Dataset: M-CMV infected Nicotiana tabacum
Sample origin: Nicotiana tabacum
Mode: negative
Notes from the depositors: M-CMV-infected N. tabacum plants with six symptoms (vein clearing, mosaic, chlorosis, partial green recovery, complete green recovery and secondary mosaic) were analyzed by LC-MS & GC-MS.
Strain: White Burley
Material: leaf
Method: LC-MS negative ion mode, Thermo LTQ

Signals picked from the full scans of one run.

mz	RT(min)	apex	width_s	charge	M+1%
222.2	0.25	1.4e3	4	-	-
111.1	0.30	1.0e3	6	-	-
613.0	0.56	1.0e4	2	1	14
405.0	0.56	5.6e3	2	1	17
596.3	0.56	3.3e3	2	-	-
86.2	0.56	1.2e3	17	-	-
381.5	0.57	4.9e3	2	-	-
597.0	0.57	3.8e3	2	1	58
407.1	0.57	3.6e3	2	-	-
391.1	0.57	3.2e3	3	-	-
85.1	0.57	2.9e3	3	-	-
638.3	0.57	2.8e3	2	-	-
436.0	0.57	1.2e3	2	-	-
427.1	0.57	1.0e3	2	-	-
277.1	0.59	2.0e3	2	-	-
450.9	0.59	7.0e3	4	-	-
274.1	0.60	7.0e3	5	-	-
616.8	0.60	3.9e3	4	-	-
392.3	0.60	2.6e3	2	-	-
606.4	0.60	1.5e3	2	-	-
414.7	0.60	1.4e3	2	-	-
398.1	0.61	9.4e3	3	-	-
300.1	0.61	8.5e3	2	-	-
480.7	0.61	7.1e3	2	-	-
110.2	0.61	5.0e3	2	-	-
176.1	0.61	1.0e3	2	-	-
518.9	0.61	8.4e3	2	-	-
694.6	0.61	7.5e3	3	-	-
539.0	0.61	6.7e3	3	-	-
130.2	0.61	6.2e3	2	-	-
160.1	0.61	5.1e3	2	-	-
142.0	0.61	4.6e3	2	-	-
698.7	0.61	4.2e3	5	-	-
159.1	0.61	3.3e3	3	-	-
349.0	0.62	8.6e3	2	-	-
303.1	0.62	8.1e3	2	-	-
481.0	0.62	7.3e3	3	-	-
578.9	0.62	7.2e3	3	-	-
420.9	0.62	7.1e3	3	-	-
306.1	0.62	6.1e3	5	-	-
